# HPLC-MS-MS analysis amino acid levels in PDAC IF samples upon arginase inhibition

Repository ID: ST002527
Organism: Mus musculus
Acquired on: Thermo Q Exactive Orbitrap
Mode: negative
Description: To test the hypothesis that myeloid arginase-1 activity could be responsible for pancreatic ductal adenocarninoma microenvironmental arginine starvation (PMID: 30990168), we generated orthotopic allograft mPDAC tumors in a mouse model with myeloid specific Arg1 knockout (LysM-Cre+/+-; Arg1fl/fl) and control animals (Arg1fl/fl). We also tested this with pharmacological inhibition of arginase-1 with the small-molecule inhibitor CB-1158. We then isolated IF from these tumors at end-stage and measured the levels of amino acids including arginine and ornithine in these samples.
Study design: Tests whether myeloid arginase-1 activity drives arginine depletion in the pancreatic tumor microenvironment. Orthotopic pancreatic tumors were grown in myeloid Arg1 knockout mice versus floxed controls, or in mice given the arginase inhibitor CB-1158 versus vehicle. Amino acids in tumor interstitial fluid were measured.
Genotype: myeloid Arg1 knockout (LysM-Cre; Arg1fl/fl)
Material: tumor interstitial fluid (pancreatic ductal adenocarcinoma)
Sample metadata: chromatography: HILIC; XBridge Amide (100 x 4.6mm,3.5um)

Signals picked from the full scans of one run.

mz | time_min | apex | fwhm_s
157.0114 | 9.40 | 2.4e5 | 18
378.9561 | 9.40 | 2.4e5 | 11
351.0078 | 9.40 | 1.9e5 | 11
140.2382 | 9.40 | 1.9e5 | 24
433.0113 | 9.40 | 1.4e5 | 8
225.0615 | 9.40 | 1.4e5 | 13
127.0063 | 9.40 | 1.2e5 | 47
80.2512 | 9.40 | 6.4e4 | 7
470.9878 | 9.42 | 4.5e5 | 13
360.9898 | 9.42 | 3.0e5 | 15
82.0033 | 9.42 | 2.7e5 | 9
172.0311 | 9.42 | 2.6e5 | 54
442.9926 | 9.42 | 2.2e5 | 15
460.9594 | 9.42 | 1.7e5 | 17
259.0222 | 9.42 | 8.5e4 | 10
210.0385 | 9.42 | 8.2e4 | 14
380.9530 | 9.42 | 7.8e4 | 13
252.0465 | 9.45 | 1.2e5 | 30
185.0431 | 9.45 | 1.1e5 | 41
254.0339 | 9.45 | 7.2e4 | 30
141.0350 | 9.47 | 7.0e5 | 17
141.3662 | 9.47 | 4.6e5 | 10
140.6679 | 9.47 | 4.2e5 | 20
140.9931 | 9.47 | 2.5e5 | 25
304.9943 | 9.47 | 1.4e5 | 8
141.1327 | 9.47 | 1.2e5 | 11
308.9796 | 9.47 | 7.9e4 | 10
140.8403 | 9.49 | 6.4e5 | 16
112.9857 | 9.49 | 1.6e5 | 25
130.0513 | 9.49 | 1.0e5 | 5
472.0373 | 9.49 | 8.4e4 | 42
141.0047 | 9.52 | 6.1e5 | 13
305.1656 | 9.52 | 1.5e5 | 20
156.9124 | 9.52 | 1.1e5 | 11
142.0659 | 9.52 | 9.1e4 | 10
170.0436 | 9.54 | 4.7e5 | 44
82.0033 | 9.54 | 3.3e5 | 10
282.9756 | 9.54 | 2.2e5 | 48
198.0750 | 9.54 | 1.9e5 | 34
406.0021 | 9.54 | 1.1e5 | 10
102.9567 | 9.54 | 6.5e4 | 27
305.0048 | 9.56 | 5.7e5 | 41
140.2395 | 9.56 | 3.2e5 | 14
304.9632 | 9.56 | 1.1e5 | 10
335.0339 | 9.59 | 5.1e5 | 36
387.0473 | 9.59 | 2.0e5 | 13
469.0641 | 9.59 | 1.3e5 | 27
117.2596 | 9.59 | 7.1e4 | 17
253.0306 | 9.61 | 7.1e5 | 46
141.8021 | 9.63 | 2.5e5 | 20
223.0054 | 9.63 | 2.3e5 | 43
200.9728 | 9.63 | 1.5e5 | 53
219.1076 | 9.63 | 9.9e4 | 25
428.0227 | 9.63 | 5.3e4 | 10
387.0527 | 9.66 | 3.1e5 | 42
304.8769 | 9.66 | 1.5e5 | 41
141.1320 | 9.66 | 1.4e5 | 21
96.7584 | 9.66 | 1.2e5 | 36
315.0418 | 9.66 | 9.6e4 | 11
387.2289 | 9.66 | 9.5e4 | 25
304.9897 | 9.66 | 8.1e4 | 14
305.0567 | 9.66 | 6.4e4 | 11
129.0387 | 9.66 | 5.7e4 | 21
195.0512 | 9.68 | 1.1e5 | 22
303.2331 | 9.68 | 8.7e4 | 10
386.8189 | 9.68 | 8.7e4 | 42
117.9758 | 9.68 | 8.5e4 | 49
362.9820 | 9.71 | 6.3e5 | 41
223.0109 | 9.71 | 4.8e5 | 41
198.9754 | 9.71 | 3.3e5 | 58
417.0373 | 9.71 | 3.2e5 | 34
364.9790 | 9.71 | 2.3e5 | 36
222.9288 | 9.71 | 1.9e5 | 38
223.0022 | 9.71 | 1.3e5 | 21
127.9964 | 9.73 | 3.7e5 | 54
141.7994 | 9.73 | 3.5e5 | 21
140.2403 | 9.73 | 3.3e5 | 28
223.0346 | 9.73 | 2.4e5 | 48
374.0145 | 9.73 | 2.3e5 | 18
76.2576 | 9.73 | 2.1e5 | 38
389.2912 | 9.73 | 2.0e5 | 98
212.0904 | 9.73 | 1.6e5 | 15
308.0310 | 9.73 | 1.4e5 | 41
223.0582 | 9.73 | 1.1e5 | 28
141.3692 | 9.75 | 4.8e5 | 13
223.0292 | 9.75 | 3.8e5 | 48
144.0245 | 9.75 | 1.8e5 | 55
259.0224 | 9.75 | 1.8e5 | 24
156.0281 | 9.75 | 1.4e5 | 38
140.0091 | 9.75 | 1.1e5 | 10
387.2331 | 9.75 | 8.7e4 | 21
140.6110 | 9.75 | 8.0e4 | 13
61.0202 | 9.75 | 5.2e4 | 7
141.0283 | 9.77 | 5.7e5 | 30
89.0234 | 9.77 | 3.6e5 | 14
140.9994 | 9.80 | 5.6e5 | 19
141.0536 | 9.80 | 2.1e5 | 13
155.0324 | 9.80 | 1.8e5 | 39
305.1677 | 9.80 | 1.4e5 | 14
446.9819 | 9.80 | 1.4e5 | 21
196.0590 | 9.80 | 1.1e5 | 45
253.2172 | 9.80 | 9.3e4 | 25
341.0255 | 9.80 | 8.1e4 | 28
119.0321 | 9.80 | 7.7e4 | 14
304.9638 | 9.82 | 7.4e4 | 27
293.0119 | 9.82 | 6.6e4 | 17
140.8402 | 9.84 | 6.9e5 | 16
444.9850 | 9.84 | 3.7e5 | 45
387.0473 | 9.84 | 2.2e5 | 10
124.0016 | 9.87 | 7.2e5 | 55
140.6683 | 9.87 | 6.3e5 | 11
140.0121 | 9.87 | 5.6e5 | 8
141.0731 | 9.87 | 5.3e5 | 11
140.9594 | 9.87 | 5.1e5 | 7
304.4620 | 9.87 | 6.1e4 | 11
418.3261 | 9.89 | 2.5e5 | 95
390.0343 | 9.89 | 1.3e5 | 45
226.0277 | 9.89 | 7.0e4 | 34
280.9786 | 9.91 | 6.4e5 | 51
140.8432 | 9.91 | 4.4e5 | 8
82.0034 | 9.91 | 3.4e5 | 21
141.0324 | 9.91 | 2.9e5 | 16
410.9877 | 9.91 | 2.3e5 | 45
282.9577 | 9.91 | 2.3e5 | 35
364.9611 | 9.91 | 1.6e5 | 38
223.3696 | 9.91 | 1.4e5 | 11
305.5820 | 9.91 | 1.0e5 | 11
305.1651 | 9.94 | 1.2e5 | 20
460.9591 | 9.94 | 8.7e4 | 27
102.0560 | 9.94 | 7.7e4 | 24
386.0214 | 9.94 | 6.6e4 | 25
88.9361 | 9.94 | 5.9e4 | 13
128.0718 | 9.96 | 7.4e4 | 11
141.0405 | 9.98 | 2.1e5 | 20
490.0060 | 10.01 | 7.9e4 | 24
141.0294 | 10.03 | 5.5e5 | 21
141.8019 | 10.03 | 2.4e5 | 17
141.0537 | 10.03 | 1.1e5 | 17
140.2413 | 10.05 | 2.0e5 | 10
140.6679 | 10.08 | 4.5e5 | 13
304.0180 | 10.08 | 3.3e5 | 27
408.0037 | 10.08 | 1.8e5 | 23
299.0063 | 10.08 | 9.6e4 | 45
142.0156 | 10.08 | 9.0e4 | 23
342.9793 | 10.08 | 7.8e4 | 16
428.0228 | 10.08 | 7.8e4 | 25
89.0150 | 10.08 | 5.4e4 | 27
296.9528 | 10.08 | 5.0e4 | 18
141.3688 | 10.10 | 2.8e5 | 8
326.0000 | 10.10 | 2.3e5 | 21
492.9906 | 10.10 | 1.9e5 | 41
446.9649 | 10.10 | 8.9e4 | 38
463.0130 | 10.10 | 4.7e4 | 14
381.0095 | 10.13 | 6.4e4 | 18
140.9733 | 10.15 | 6.6e5 | 7
427.0193 | 10.15 | 5.2e5 | 48
181.0094 | 10.15 | 3.6e5 | 31
140.9604 | 10.15 | 1.6e5 | 14
223.1118 | 10.15 | 9.5e4 | 13
187.0015 | 10.15 | 8.2e4 | 41
122.0227 | 10.15 | 8.2e4 | 48
61.0203 | 10.15 | 5.2e4 | 11
419.3286 | 10.15 | 4.8e4 | 13
141.0478 | 10.17 | 1.2e5 | 16
197.0932 | 10.17 | 5.7e4 | 11
390.2944 | 10.17 | 5.3e4 | 33
267.0905 | 10.17 | 4.9e4 | 10
222.0149 | 10.20 | 6.4e5 | 33
178.9728 | 10.20 | 4.8e5 | 38
222.9313 | 10.20 | 7.9e4 | 9
125.0434 | 10.20 | 6.8e4 | 19
185.0431 | 10.20 | 6.2e4 | 16
260.9757 | 10.22 | 2.1e5 | 32
328.9843 | 10.22 | 5.7e4 | 14
122.0248 | 10.22 | 4.7e4 | 47
254.9680 | 10.22 | 3.3e4 | 9
280.2365 | 10.22 | 3.2e4 | 20
121.0315 | 10.22 | 3.2e4 | 20
156.9123 | 10.24 | 8.6e4 | 36
426.9621 | 10.24 | 7.0e4 | 9
140.9665 | 10.24 | 6.6e4 | 9
246.9811 | 10.24 | 6.3e4 | 21
122.0329 | 10.24 | 3.8e4 | 40
341.9740 | 10.24 | 3.3e4 | 12
129.0060 | 10.24 | 3.0e4 | 10
265.0748 | 10.27 | 4.9e5 | 16
120.0166 | 10.27 | 2.0e5 | 11
78.9593 | 10.27 | 1.8e5 | 20
197.0486 | 10.27 | 1.0e5 | 11
406.0865 | 10.27 | 7.1e4 | 10
201.0203 | 10.27 | 6.7e4 | 33
301.0518 | 10.27 | 5.0e4 | 14
282.2521 | 10.27 | 4.2e4 | 13
196.9943 | 10.29 | 3.4e5 | 10
143.9915 | 10.29 | 3.4e5 | 13
180.0378 | 10.29 | 1.4e5 | 7
323.0448 | 10.29 | 9.2e4 | 7
144.0667 | 10.29 | 8.2e4 | 17
222.0302 | 10.29 | 8.0e4 | 7
165.0225 | 10.29 | 7.2e4 | 6
